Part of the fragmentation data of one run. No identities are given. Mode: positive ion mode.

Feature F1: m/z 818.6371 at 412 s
strong (>30%): 633.580 760.583
medium (5-30%): 184.074 677.549

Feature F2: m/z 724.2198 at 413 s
strong (>30%): 339.289 361.276 364.262 583.511 707.594
medium (5-30%): 105.073 203.176 278.279 335.254 337.278 386.259 407.331 407.353 425.346 544.557 562.554 681.517 689.499 706.504
weak (<5%): 81.073 91.052 147.113 159.107 264.262 264.278 266.288 337.265 386.237 609.580 707.612

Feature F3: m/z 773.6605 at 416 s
strong (>30%): 593.571 611.581 755.624
medium (5-30%): 184.074 264.269 265.273 563.560 575.559 592.565 604.539 610.577
weak (<5%): 282.280 574.553 577.575

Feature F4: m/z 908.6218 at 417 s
strong (>30%): 605.551 908.621
medium (5-30%): 810.683 824.582
weak (<5%): 304.080 648.625 666.650 824.543 828.682 828.722 872.598 890.592 890.630

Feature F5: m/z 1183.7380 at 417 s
strong (>30%): 1120.695 1121.024
medium (5-30%): 190.083 289.150 402.235 588.312 614.331 713.391 716.381 803.411 826.481 831.026 831.531 887.570 888.076 902.477 937.105 937.604 993.649 994.149 1014.560 1015.548 1050.193 1050.690 1087.672 1088.000 1120.357 1123.734 1124.234 1139.702 1140.042 1173.251 1173.763 1174.264 1178.050 1179.934

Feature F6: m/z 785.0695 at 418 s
strong (>30%): 184.073 766.616 767.625
medium (5-30%): 262.253 574.550 586.558 587.556 604.566 605.566 760.581 782.557
weak (<5%): 185.080 250.252 280.257 574.568 589.576 622.582 761.582

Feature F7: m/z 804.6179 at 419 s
strong (>30%): 184.074 414.313 415.314 605.542 619.567 624.578 689.646
medium (5-30%): 185.080 262.257 264.271 388.292 389.258 390.279 391.292 392.282 413.311 416.322 417.320 418.307 604.544 605.571 606.570 626.586 642.565 642.600 642.635 663.545 663.586 663.609 689.607 703.533 745.553 746.571 746.594 786.626 802.067

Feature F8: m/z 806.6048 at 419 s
strong (>30%): 626.587 788.640
medium (5-30%): 184.075 262.254 608.577 644.599

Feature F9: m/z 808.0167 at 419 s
strong (>30%): 627.591 789.641
medium (5-30%): 184.074 262.254 263.256 609.585
weak (<5%): 626.592 645.600

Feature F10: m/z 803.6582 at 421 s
strong (>30%): 390.278 391.282 413.307 414.309 662.560 803.665
medium (5-30%): 184.073 536.315 537.323 603.531 641.623 661.561 702.538 785.571
weak (<5%): 292.301 293.306 339.288 389.268 416.316 604.539 623.610 627.540 744.538 745.577 801.019

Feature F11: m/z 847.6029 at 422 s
strong (>30%): 662.602 760.583
medium (5-30%): 184.074 660.597 661.607 706.578 789.611
weak (<5%): 788.611

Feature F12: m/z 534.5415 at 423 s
strong (>30%): 264.269
medium (5-30%): 252.269 282.280 516.515
weak (<5%): 504.513

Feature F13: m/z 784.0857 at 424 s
strong (>30%): 184.074 766.620
medium (5-30%): 185.075 339.291 340.302 576.564 577.520 586.536 586.561 594.562 600.513 602.590 603.576 603.598 604.569 621.603 642.560 724.483 724.504 760.582 766.579 774.609 782.560
weak (<5%): 146.979 313.272 530.325 578.544 642.541 643.530 643.558 723.493 725.495 781.065 784.075

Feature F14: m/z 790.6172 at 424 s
strong (>30%): 605.548 755.620 773.630 790.607
medium (5-30%): 184.074 575.556 593.565
weak (<5%): 185.076 186.078 264.267 265.270 401.304 574.554 611.581 703.546

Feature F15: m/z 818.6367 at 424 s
strong (>30%): 633.581 760.584
medium (5-30%): 184.074

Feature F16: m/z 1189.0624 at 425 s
strong (>30%): 1183.380 1183.716
medium (5-30%): 289.150 937.099 993.647 1120.358 1120.689 1123.718 1173.256 1173.760 1177.703 1178.041 1189.059
weak (<5%): 588.313 614.334 994.152 1014.573 1050.174 1087.327 1087.669 1124.223 1139.694 1161.632

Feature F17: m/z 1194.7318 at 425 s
strong (>30%): 1183.381 1183.716
medium (5-30%): 614.327 937.109 993.639 1050.196 1087.657 1120.359 1120.690 1123.720 1139.695 1173.255 1173.768 1177.702 1178.038 1189.056 1189.393 1194.733
weak (<5%): 289.151 713.386 831.040 887.582 1087.345 1124.224 1139.351 1177.756 1183.457

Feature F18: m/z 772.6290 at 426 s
strong (>30%): 574.553 592.563 754.615 772.624
medium (5-30%): 252.268 264.268 562.554 576.569 610.575
weak (<5%): 282.279 328.320

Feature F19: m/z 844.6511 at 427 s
strong (>30%): 659.595
medium (5-30%): 184.073 786.597

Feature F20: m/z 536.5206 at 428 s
strong (>30%): 264.269 265.275 266.276 518.515
medium (5-30%): 252.269 253.271 265.297 283.280 506.520 518.540
weak (<5%): 519.417

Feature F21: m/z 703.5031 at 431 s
strong (>30%): 313.275 339.290 340.294 364.262 365.265 562.527
medium (5-30%): 266.285 279.269 280.273 311.259 312.263 314.278 390.277 391.281 392.293 393.296 462.298 463.302 561.525 685.536
weak (<5%): 267.288 701.298

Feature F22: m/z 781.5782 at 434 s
strong (>30%): 390.304 391.307 601.575 640.568 722.541
medium (5-30%): 250.249 262.253 263.256 264.268 265.267 388.296 389.299 392.282 392.311 393.292 394.298 589.569 598.534 598.549 600.556 600.578 602.592 603.592 612.551 618.587 619.589 638.546 639.561 763.586
weak (<5%): 356.347 387.289 512.303

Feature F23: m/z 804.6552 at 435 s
strong (>30%): 746.602
medium (5-30%): 184.074 415.320 417.335 663.568 804.652

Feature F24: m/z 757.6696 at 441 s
strong (>30%): 577.575 739.626
medium (5-30%): 264.270 265.273 559.563 576.570 595.586

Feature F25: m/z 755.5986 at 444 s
strong (>30%): 339.289 340.293 417.293 614.557
medium (5-30%): 337.272 365.305 366.307 367.324 368.320 390.277 391.278 392.317 416.292 613.551 737.568
weak (<5%): 338.283 363.285 364.291 388.264 389.263 391.325 419.307 462.300 463.301

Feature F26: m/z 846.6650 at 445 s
strong (>30%): 661.611 788.614
medium (5-30%): 184.073

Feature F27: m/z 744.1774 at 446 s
strong (>30%): 184.072 603.534
medium (5-30%): 339.290 340.294 404.294 629.539
weak (<5%): 405.294

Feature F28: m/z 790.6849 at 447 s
strong (>30%): 184.073 185.076
medium (5-30%): 125.000 186.078 262.254 264.269 605.549 610.591 612.607 628.600 788.100
weak (<5%): 385.273

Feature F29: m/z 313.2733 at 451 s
strong (>30%): 313.272
medium (5-30%): 91.056 149.023
weak (<5%): 57.072 65.038 69.070 71.085 81.072 85.102 95.084 109.099 121.034 123.115 128.039 205.083 222.124 239.242 257.252 257.263 296.173

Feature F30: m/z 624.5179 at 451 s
strong (>30%): 353.267 624.516
medium (5-30%): 327.254 379.282 407.314 519.441 547.473 589.511 606.608
weak (<5%): 337.280 341.301 351.255 355.276 519.462 547.491 589.559 607.483

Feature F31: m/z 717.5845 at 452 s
strong (>30%): 339.289 340.293 378.276 379.280 576.540
medium (5-30%): 325.273 326.276 392.292 393.294 463.300 699.553
weak (<5%): 184.073 280.300 281.305 293.284 294.284 462.301 575.541

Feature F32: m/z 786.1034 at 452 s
strong (>30%): 184.073 605.606 623.613
medium (5-30%): 604.601 622.611 624.619 767.644
weak (<5%): 606.604 768.633

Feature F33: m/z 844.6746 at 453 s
strong (>30%): 659.596 809.667 827.675 844.671
medium (5-30%): 184.073 629.606 647.614 665.625 786.599
weak (<5%): 264.271 646.611 664.625

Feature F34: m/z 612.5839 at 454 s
strong (>30%): 314.277 338.277 577.508
medium (5-30%): 313.273 315.280 337.274 339.280 595.515

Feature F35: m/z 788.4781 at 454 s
strong (>30%): 184.073
medium (5-30%): 125.000 524.369 626.606 786.097
weak (<5%): 86.098 185.074 608.594

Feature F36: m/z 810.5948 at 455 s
strong (>30%): 630.614 648.626 792.668
medium (5-30%): 264.268 612.605 627.530 751.522 810.596
weak (<5%): 284.294

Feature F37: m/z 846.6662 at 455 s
strong (>30%): 661.611 788.613
medium (5-30%): 184.073
weak (<5%): 667.639 829.691

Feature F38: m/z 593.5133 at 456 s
strong (>30%): 575.499 593.518
medium (5-30%): 313.276 337.273
weak (<5%): 239.231 263.235 263.258 311.254

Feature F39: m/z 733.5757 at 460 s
strong (>30%): 733.581
medium (5-30%): 339.290 340.293 341.296 342.299 393.297 394.298 592.565
weak (<5%): 184.073 294.317 295.319 296.325 307.303 308.303 309.304 392.292 395.301 463.298 464.303 465.307 590.560 591.562 715.574

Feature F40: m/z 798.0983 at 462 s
strong (>30%): 617.605 779.654
medium (5-30%): 262.253 263.256 599.592 616.603 657.575
weak (<5%): 635.611 780.659 798.091

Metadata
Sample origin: Mus musculus
Study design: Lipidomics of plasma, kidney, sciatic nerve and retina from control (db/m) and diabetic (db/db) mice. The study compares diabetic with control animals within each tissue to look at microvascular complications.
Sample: genotype: db/db; health: diabetic; enos background: +/+; material: sciatic nerve
Data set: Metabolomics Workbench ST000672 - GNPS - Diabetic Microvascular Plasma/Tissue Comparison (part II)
